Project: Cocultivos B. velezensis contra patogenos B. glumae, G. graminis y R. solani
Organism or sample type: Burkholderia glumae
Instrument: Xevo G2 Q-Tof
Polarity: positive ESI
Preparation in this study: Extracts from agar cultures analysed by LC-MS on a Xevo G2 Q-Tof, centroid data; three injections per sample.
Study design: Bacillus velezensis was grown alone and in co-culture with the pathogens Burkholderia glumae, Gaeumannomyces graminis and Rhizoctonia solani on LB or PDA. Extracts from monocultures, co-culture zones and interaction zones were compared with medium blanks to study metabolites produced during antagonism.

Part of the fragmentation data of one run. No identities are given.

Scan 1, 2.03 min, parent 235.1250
mz|INTENSITY
79.0564|44
80.0566|46
81.0480|259
82.0543|220
83.0619|180
91.0550|46
91.0621|75
93.0478|844
93.0754|71
95.0621|50
104.0135|52
104.9610|48
108.0993|65
109.0825|56
110.0744|999
110.1297|44
111.0702|86
115.0577|111
121.0402|44
130.0665|328
130.0820|58
131.0663|46
134.0682|46
135.0998|73
137.0739|111
148.0558|94
149.0751|100
149.1470|92
149.9089|102
150.0439|46
154.0762|105
162.1083|201
165.1072|54
166.0677|50
175.0183|54
196.9357|52

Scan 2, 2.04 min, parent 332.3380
mz|INTENSITY
240.2734|999
241.2770|148
332.3375|112

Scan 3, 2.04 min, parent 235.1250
mz|INTENSITY
77.0417|22
81.0453|66
82.0619|26
83.0622|150
91.0584|52
93.0490|234
94.0557|26
95.0678|68
104.0551|22
108.0740|46
109.0796|23
110.0731|999
110.0986|22
111.0662|25
120.0575|47
120.0653|22
121.0684|22
121.0784|22
128.0439|26
130.0698|24
131.0632|29
134.0705|57
134.0820|36
144.0601|28
146.0682|23
147.1095|39
150.9736|27
152.9229|34
160.0639|25
162.1109|44
165.0854|24
167.0851|28
169.0868|23
179.0894|25
180.0950|23
190.1166|27

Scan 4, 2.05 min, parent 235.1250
mz|INTENSITY
59.9920|42
70.0678|88
81.0510|92
82.0558|309
83.0652|565
84.0447|83
90.0066|46
93.0492|324
93.0561|92
98.0651|85
103.0586|55
106.0099|44
107.0587|55
110.0757|999
117.0464|46
121.0452|81
124.0608|44
130.0682|83
131.0691|53
133.9090|101
134.0682|51
135.0916|48
136.0726|85
138.0658|42
148.0155|56
149.1115|44
150.0952|42
150.9122|44
155.0820|44
162.0926|48
162.0996|46
162.1076|145
165.0497|58
165.0757|81
167.9179|72
177.0705|49

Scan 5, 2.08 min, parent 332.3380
mz|INTENSITY
116.0536|18
121.0711|18
132.0712|21
133.0703|22
138.0692|46
141.0751|16
144.0488|18
145.1076|19
148.1155|16
160.1253|23
173.1130|24
188.1467|22
191.0289|17
191.1133|16
198.9341|17
209.8841|20
211.8781|18
212.1072|18
223.9834|18
240.2738|999
241.2767|198
268.0896|20
273.0747|16
283.2799|17
284.3373|29

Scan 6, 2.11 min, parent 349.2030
mz|INTENSITY
68.0535|40
70.0701|73
83.0861|59
88.0289|36
91.0578|51
95.0638|808
96.0658|34
105.0780|84
110.0732|115
111.0441|153
113.0740|999
114.0758|40
120.0508|48
123.0592|37
130.0726|39
136.0653|34
138.1363|37
154.0800|40
158.1241|51
168.1420|39
182.0484|37
192.0388|43
200.0806|53
209.8747|36
244.1494|34
251.1365|37
262.1557|36
308.3364|40

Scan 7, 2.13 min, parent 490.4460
mz|INTENSITY
83.0828|20
86.0618|15
88.0779|16
97.1018|26
109.0733|9
110.0894|67
124.1059|9
125.0996|10
139.1262|680
140.1089|15
140.1311|65
151.1266|10
163.0919|12
177.1429|9
195.1626|27
197.0960|9
209.1356|9
215.0974|28
226.1935|9
275.2101|12
280.1962|22
287.1617|9
294.2229|10
308.2560|9
313.7642|19
352.3257|98
353.3328|30
362.2100|22
380.1519|9
383.3348|15
383.3499|21
389.2163|12
394.7619|13
433.3753|10
442.2887|27
490.4456|999

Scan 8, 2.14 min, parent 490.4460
mz|INTENSITY
83.0892|18
88.0795|47
93.0706|21
96.0896|18
97.0809|9
97.1059|23
109.1026|10
110.0888|58
111.0929|10
123.1201|12
124.1038|16
138.0546|8
139.1271|499
140.1305|37
157.1042|11
163.1281|11
167.0894|11
167.1241|39
182.1334|9
195.1505|9
212.2145|8
226.2394|11
229.1248|9
271.8835|15
277.1887|9
282.2929|12
337.3486|9
351.2999|21
352.3296|98
353.3306|24
383.3489|16
420.3660|12
420.8407|9
475.2546|13
481.2041|12
490.4479|999

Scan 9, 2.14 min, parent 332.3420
mz|INTENSITY
65.0471|25
81.0483|74
91.0574|999
91.0801|63
92.0602|110
110.0906|29
113.1108|27
114.1228|24
117.0446|23
123.0846|48
138.0737|48
175.0866|22
177.0976|22
203.1317|82
204.0923|36
229.0756|31
231.1066|21
240.2734|183
240.2872|52
241.0770|28
241.0950|27
241.2737|62
242.2788|21
248.0602|22
249.0724|28
250.0669|21
251.8776|26
258.8910|72
259.0939|82
287.0903|128

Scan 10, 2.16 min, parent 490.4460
mz|INTENSITY
83.0874|19
88.0786|83
95.0859|15
105.0726|16
109.0942|15
109.1051|36
110.0624|16
110.0864|77
122.0909|18
123.1238|15
124.1046|28
125.1031|22
136.0784|27
138.0644|79
139.1274|536
140.1275|75
149.0239|18
150.1041|15
152.1333|18
156.0677|20
165.1412|22
170.1023|16
174.1462|15
190.1296|24
192.1357|29
195.1561|18
197.0728|21
208.0959|18
214.7638|48
282.3062|23
285.0902|18
336.3281|48
350.2766|16
352.3294|117
472.4404|16
490.4472|999

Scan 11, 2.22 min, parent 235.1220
mz|INTENSITY
64.9321|37
70.0674|36
77.0444|37
82.0537|118
83.0635|37
84.0655|70
91.0529|42
93.0487|208
93.0751|45
94.0496|37
95.0534|51
95.0623|39
104.0470|175
104.9640|43
105.0374|45
106.0379|90
107.0840|68
110.0751|999
111.0713|40
118.0660|40
121.0791|73
122.0433|43
122.0807|37
125.0563|39
132.0740|70
132.9078|36
148.0471|60
149.0767|63
149.9040|88
150.0788|43
153.0724|57
153.1031|51
154.0740|51
162.1087|153
169.0831|40
220.1073|42

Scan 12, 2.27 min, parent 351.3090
mz|INTENSITY
72.0874|27
78.0392|33
82.0681|39
85.0973|48
95.0635|999
95.0864|40
95.1297|55
96.0661|59
96.0931|32
97.0518|28
97.0742|39
110.1049|43
113.0733|806
114.0782|100
132.0602|29
133.1066|27
134.0990|77
136.1072|33
143.0836|44
175.0263|29
176.1138|62
185.0641|27
206.8830|38
221.1069|35
226.1150|42
235.1158|28
236.0948|50
255.0304|37
263.2609|82
266.0432|28
268.9106|86
277.9049|31
282.8181|34
293.0073|29

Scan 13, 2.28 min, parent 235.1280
mz|INTENSITY
68.0519|52
70.0635|127
82.0574|115
83.0642|358
84.0506|151
85.0727|48
93.0486|413
105.0677|107
110.0753|999
111.0793|332
121.0471|50
121.0776|151
122.0843|99
124.9674|48
132.9032|48
132.9095|52
132.9161|52
132.9489|81
133.1109|54
133.9202|95
134.0587|50
134.9145|54
134.9239|58
138.0725|135
138.9666|93
139.0786|54
143.0963|54
149.1143|105
149.9100|111
151.1113|58
151.9201|83
167.0705|54
175.1450|60
196.9689|50
206.1099|50
221.0973|77

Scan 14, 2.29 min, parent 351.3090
mz|INTENSITY
68.0549|31
95.0640|999
95.0858|25
96.0968|32
113.0739|386
114.0774|26
117.0700|79
126.0468|26
153.0651|66
154.0765|27
159.0391|27
167.1523|28
170.0957|78
175.0855|37
175.1312|35
189.0942|29
193.1035|112
198.0677|25
208.1086|33
211.8855|28
215.0506|30
224.0839|25
250.9076|29
251.2364|38
253.0860|40
290.2075|32
335.1378|33

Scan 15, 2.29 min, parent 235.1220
mz|INTENSITY
81.0456|38
83.0652|100
83.0719|48
84.0474|63
84.0680|40
91.0582|46
93.0507|244
93.0646|51
98.0631|100
107.9738|145
109.0808|48
110.0755|999
117.0452|43
120.0423|40
123.0998|76
130.0788|46
132.9113|46
132.9492|38
134.9035|53
135.0656|43
137.0776|40
147.0908|41
148.0502|69
148.1055|40
149.0772|38
149.1240|41
149.9071|84
151.1215|95
155.0805|38
156.9772|40
168.0738|49
179.0683|71
191.0940|41
206.0888|188
207.1013|138
218.9199|41

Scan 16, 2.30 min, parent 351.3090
mz|INTENSITY
52.9978|36
92.1217|37
95.0644|999
95.9043|37
96.0707|37
96.0855|89
102.1166|47
103.0592|87
108.0421|37
109.1070|37
111.0954|40
113.0736|866
128.1492|57
133.0691|57
146.0658|40
151.0499|50
153.0705|42
154.0856|104
186.1157|45
192.1452|40
195.1282|37
197.1401|49
207.1522|36
208.1144|44
210.8845|37
227.1396|53
231.1263|45
256.2712|125
311.2125|57
318.2490|53

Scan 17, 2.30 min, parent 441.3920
mz|INTENSITY
79.0597|29
81.0537|29
86.0973|26
86.1060|27
95.0614|95
105.0997|32
109.0801|232
110.0875|999
111.0957|255
124.1083|33
150.1148|154
152.1203|36
160.1077|34
163.1293|74
163.1458|51
164.1314|52
167.1131|34
167.1228|147
168.1274|121
178.1545|50
184.1597|34
191.1581|28
209.1600|36
219.1151|37
221.1719|28
222.1823|25
233.0731|27
235.1802|54
236.1947|34
249.2089|55
265.1279|27
275.9654|96
305.2612|29
333.3421|25
435.0509|50
441.3922|402

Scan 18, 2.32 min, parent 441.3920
mz|INTENSITY
86.1035|84
93.0772|64
98.1021|44
101.0655|49
107.0634|38
109.0770|159
110.0852|999
111.0511|38
119.0872|55
120.9982|45
124.1046|79
130.0523|38
134.9807|42
139.0883|45
143.0844|45
149.1060|59
151.0781|49
163.1255|233
167.1262|425
168.1316|40
180.9559|38
181.1344|60
210.0082|38
210.1529|45
212.1324|100
219.1475|40
221.1688|82
233.1667|40
261.1608|50
287.8613|45
301.1106|44
320.1864|52
330.8186|49
347.8295|65
355.2432|42
441.3868|240

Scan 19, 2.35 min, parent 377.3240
mz|INTENSITY
95.0622|64
106.0703|36
113.0744|475
114.0756|49
118.0715|46
122.0720|54
122.0993|34
123.0756|34
124.0831|138
134.0632|82
136.0550|34
136.0805|999
137.0739|42
137.0920|42
139.0764|37
147.0684|37
152.0727|130
161.0966|36
162.0886|61
174.1318|36
175.1021|39
177.0802|43
177.1143|40
188.1079|46
191.0877|36
204.0775|109
230.1605|40
233.2121|37
245.2233|102
248.1328|55
252.2450|36
258.2303|55
260.1333|42
277.8660|39
320.2533|52
360.2594|303

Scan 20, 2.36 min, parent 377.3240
mz|INTENSITY
68.0544|11
93.0733|12
95.0643|999
95.0903|25
96.0573|12
96.0683|95
97.1046|12
108.0845|84
113.0744|751
114.0777|19
117.0616|11
123.0728|12
124.0785|57
134.0613|48
136.0805|175
137.0850|11
148.0884|13
152.0749|55
174.0972|23
244.1955|13
360.2644|35

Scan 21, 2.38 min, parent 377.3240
mz|INTENSITY
95.0660|34
109.0887|53
113.0745|651
119.0480|34
123.0742|28
123.0879|28
123.1233|39
124.0809|116
132.0918|28
133.1129|30
134.0642|338
136.0786|999
137.0836|158
137.1330|27
150.0563|42
152.0763|244
153.0758|28
162.0973|54
167.0930|37
169.1593|38
170.1610|30
175.0216|35
175.0925|55
181.1032|39
202.1258|29
205.2032|27
208.1710|37
216.1463|28
233.0823|31
262.1476|56
272.1970|30
272.2192|35
294.3071|33
332.2678|35
360.2661|82
361.2578|31

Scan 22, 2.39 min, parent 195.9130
mz|INTENSITY
72.9909|86
81.0511|134
82.9821|70
84.0883|61
86.0651|211
91.0639|64
98.0656|128
100.1166|75
102.0917|61
107.0666|72
108.0718|61
115.0604|75
120.9442|75
122.9586|61
128.0654|114
129.0710|136
133.0807|64
133.1202|64
138.9553|999
139.0392|67
140.9526|142
143.0971|64
143.1098|139
156.9600|89
156.9713|57
156.9726|36
157.9626|145
165.0760|61

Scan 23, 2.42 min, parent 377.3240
mz|INTENSITY
95.0668|141
106.0094|51
113.0748|999
114.0820|72
123.0932|39
123.1025|37
124.0813|43
125.0846|37
134.0653|453
134.1052|51
136.0728|104
136.0825|250
138.0946|41
140.1138|43
144.0459|80
152.0746|136
152.1063|39
153.0798|43
159.0959|39
159.1217|39
165.1140|41
172.0870|87
173.1137|37
174.0958|41
195.0355|37
198.9184|41
226.0811|39
226.2657|39
246.1644|56
260.2095|53
274.1424|41
274.2052|68
321.3227|56
349.1644|60
360.2612|48
361.1458|46

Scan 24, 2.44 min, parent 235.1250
mz|INTENSITY
65.0436|83
70.0693|222
77.0510|31
81.0452|49
82.0536|265
82.0649|40
83.0624|145
91.0581|37
93.0490|222
95.0592|74
104.9651|68
105.9777|31
110.0741|999
110.1138|53
111.0754|31
121.0415|38
121.0846|34
122.0870|40
127.0381|31
129.0726|33
132.9057|137
138.9652|85
140.0650|38
147.1026|67
150.9180|66
153.0702|40
154.0799|37
159.1101|53
165.0415|33
166.0751|31
168.0915|145
182.0695|31
183.1221|36
192.0756|86
200.0126|57
206.0916|59

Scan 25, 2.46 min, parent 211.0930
mz|INTENSITY
114.0467|28
115.0577|636
116.0622|44
139.0585|78
140.0540|384
141.0599|75
142.0714|72
164.0544|21
166.0695|144
167.0643|252
168.0727|270
169.0813|999
170.0845|73
185.0742|10
192.0738|178
193.0808|627
194.0855|94
211.0902|105

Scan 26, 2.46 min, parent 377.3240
mz|INTENSITY
68.0537|18
79.0555|16
95.0636|999
96.0642|60
102.0611|21
109.0817|19
113.0744|728
114.0812|16
115.0746|18
116.0485|21
123.0722|16
123.0966|16
124.0799|111
127.0662|21
127.9907|17
134.0608|52
136.0765|22
136.0895|19
141.1055|106
141.1169|41
154.0855|17
154.1079|32
156.0881|17
163.1344|19
182.1026|16
187.1234|21
193.0731|16
199.0833|22
235.8301|19
247.1908|24
252.7724|19
253.0473|16
292.1286|20
307.8664|19
315.1101|29
321.3263|17

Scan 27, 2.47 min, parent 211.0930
mz|INTENSITY
113.0431|37
114.0454|13
115.0577|615
116.0574|62
139.0592|68
140.0535|397
141.0600|77
142.0686|45
165.0634|13
166.0685|128
167.0652|261
168.0721|255
169.0805|999
170.0853|94
185.0733|18
191.0675|20
192.0730|154
193.0808|620
194.0844|54
211.0919|90

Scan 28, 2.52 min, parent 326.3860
mz|INTENSITY
81.0509|30
85.1010|12
88.0246|7
93.0735|10
94.0794|7
100.0767|7
116.0527|7
124.0870|12
129.1526|7
139.0411|9
149.9545|12
150.9136|8
169.0924|8
184.2137|67
186.2264|571
187.2325|76
188.2385|35
190.9359|9
198.9232|10
207.8712|7
207.8886|28
208.8807|9
209.8795|409
210.8783|58
210.8913|16
211.8721|19
217.9505|7
225.9000|14
227.8919|122
228.8780|15
228.9003|15
245.9048|34
247.7553|8
247.8987|7
315.3936|12
326.3864|999

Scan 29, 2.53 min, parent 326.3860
mz|INTENSITY
85.1052|10
91.0547|8
116.0539|16
121.9154|10
158.1029|10
184.2125|64
186.2272|678
187.2298|94
207.8778|15
209.8800|426
210.8813|40
211.8826|20
222.0321|9
225.8909|9
227.8904|186
227.9938|8
228.8825|9
229.8892|19
245.9038|23
264.1351|8
326.3856|999

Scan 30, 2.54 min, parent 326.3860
mz|INTENSITY
58.0702|6
71.0906|6
85.1042|22
88.0761|12
184.1943|9
184.2133|24
186.2262|547
187.2138|11
187.2267|45
187.2406|17
207.8801|21
209.8809|256
210.8814|26
216.9526|7
225.8949|6
227.8878|141
228.8937|11
245.9008|24
246.8891|12
326.3860|999

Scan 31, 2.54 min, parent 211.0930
mz|INTENSITY
79.9888|36
95.0874|19
96.9668|26
98.0630|56
106.0726|27
110.9737|25
114.0514|57
115.0591|434
117.0562|29
119.0884|17
122.9459|19
127.0574|28
128.0621|17
136.0634|24
137.0252|32
139.0596|50
140.0540|334
141.0505|19
141.0603|40
142.0670|79
142.1472|34
153.0594|19
166.0557|30
166.0672|21
166.0808|18
166.1005|18
167.0672|190
167.0886|17
168.0725|175
169.0795|999
170.0836|127
175.0408|18
192.0735|143
193.0806|623
194.0708|21
211.0928|143

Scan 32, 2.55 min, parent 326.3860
mz|INTENSITY
85.1084|7
116.0552|6
128.1438|9
184.2095|36
186.2268|616
187.2285|66
188.2225|16
192.8613|7
207.8857|15
208.8946|8
209.8795|294
210.8811|23
211.8883|22
225.8963|8
227.8895|166
228.8839|16
245.9025|23
245.9165|10
326.3844|999

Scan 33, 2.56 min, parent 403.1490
mz|INTENSITY
105.0720|15
127.0412|15
163.0719|13
163.0825|11
165.0260|14
165.0578|23
169.0177|11
175.0819|13
183.0338|117
211.0288|83
231.0698|10
258.0566|31
259.0653|32
274.0946|11
301.0749|67
302.0838|24
312.0665|36
313.0739|33
315.0576|25
327.0962|88
328.0973|17
329.0724|33
329.0898|13
330.0801|91
331.0848|13
343.0494|18
345.1030|33
355.0890|39
357.0685|27
358.0755|69
359.0723|11
373.0995|999
374.1033|156
375.1007|14
388.1228|17
403.1455|11

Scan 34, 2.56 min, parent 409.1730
mz|INTENSITY
78.0383|46
78.9846|72
81.0452|74
93.0723|66
95.0624|48
95.0893|74
104.0544|52
119.0882|46
138.0703|497
139.0763|56
156.1494|44
194.0609|46
195.0224|48
197.1288|52
243.0701|52
259.1070|60
259.1335|74
260.1369|66
276.1867|46
289.1417|52
304.8694|80
317.1530|60
338.8552|66
369.8322|52
386.2633|48
409.1719|999

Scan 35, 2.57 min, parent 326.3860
mz|INTENSITY
70.0692|12
85.1041|19
103.9579|11
105.9576|8
112.0220|21
116.0548|13
121.0676|16
123.9142|13
125.9751|9
144.0820|12
147.0965|9
149.9498|14
178.9918|18
184.2133|50
186.2274|579
187.2301|135
188.2348|11
189.2066|17
205.0631|13
207.8836|18
208.8784|9
209.8794|630
210.8744|14
210.8866|37
215.0760|24
225.8931|27
227.8915|212
228.0120|10
228.9079|10
245.8989|18
257.0850|11
263.9689|15
267.1266|9
287.9759|10
311.0988|8
326.3844|999

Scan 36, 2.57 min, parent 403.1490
mz|INTENSITY
127.0427|29
163.0795|16
165.0234|12
165.0602|29
168.0117|13
183.0322|124
193.0218|12
211.0294|98
258.0595|29
259.0639|25
301.0799|67
302.0848|32
312.0702|31
313.0775|43
315.0574|33
325.0575|10
327.0933|65
328.0970|26
329.0719|48
330.0809|85
331.0828|16
343.0497|21
345.1002|51
355.0874|29
357.0623|32
358.0715|58
373.0997|999
374.1035|141
375.1068|20
388.1167|15

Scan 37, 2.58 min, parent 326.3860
mz|INTENSITY
77.0416|14
85.1078|29
115.0600|12
120.0869|18
121.0664|11
121.1067|15
132.0979|12
141.0710|24
151.9405|13
156.1163|14
157.0899|14
165.1100|11
171.1272|11
184.2135|43
186.2267|547
187.2275|19
189.0565|16
191.8827|10
192.8833|14
195.1253|12
207.8847|55
209.8799|913
210.8651|76
210.8852|44
211.8777|42
214.8562|17
225.8971|35
226.8962|11
227.8892|309
228.8907|79
229.8953|31
231.8869|11
245.8994|29
246.8976|19
250.9048|21
326.3855|999

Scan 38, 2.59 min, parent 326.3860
mz|INTENSITY
85.1031|22
109.0690|24
115.0489|12
116.0523|35
121.9113|14
121.9197|13
140.0611|11
149.9451|12
178.8606|18
184.2124|27
185.0557|13
186.2261|336
187.2315|32
188.2441|14
198.9450|23
207.8811|20
208.8897|18
209.8792|999
210.8801|135
211.1322|23
211.8796|20
212.1299|13
212.9556|12
213.0809|16
225.8977|21
227.8890|370
227.9287|29
228.8952|21
230.8828|11
245.9009|123
246.9090|16
266.9207|69
273.1149|15
283.0605|13
311.0654|11
326.3843|627

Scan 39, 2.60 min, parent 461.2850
mz|INTENSITY
91.0619|57
105.0680|203
106.0736|62
110.0192|64
128.0674|82
130.0720|82
135.0854|69
138.0657|571
148.0840|62
149.1059|64
150.0555|57
150.0786|101
153.1370|62
175.1286|59
179.1133|64
181.1333|265
181.1675|84
190.1420|67
192.1302|84
216.1980|72
234.1563|59
248.0521|77
249.1619|72
271.2198|62
276.0923|257
297.0899|94
318.7191|77
343.3599|72
344.2174|173
387.2563|94
399.2601|62
400.1245|92
415.2896|82
443.2705|121
444.2642|74
461.2855|999

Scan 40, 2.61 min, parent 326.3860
mz|INTENSITY
88.0423|12
91.0520|13
109.0713|21
114.1029|16
120.0926|13
138.1118|12
141.0762|17
149.9473|27
183.0285|19
184.1947|24
184.2128|24
184.9958|19
186.2267|281
187.2375|12
189.8746|17
192.8792|27
201.0874|18
205.0467|18
205.1816|16
207.8864|45
209.8793|999
210.8803|228
211.8797|44
227.8872|628
228.8865|40
228.8975|19
228.9290|13
229.8892|24
239.0862|13
245.9028|64
247.9059|29
249.8966|13
269.0373|16
278.1360|14
282.0702|13
326.3844|437
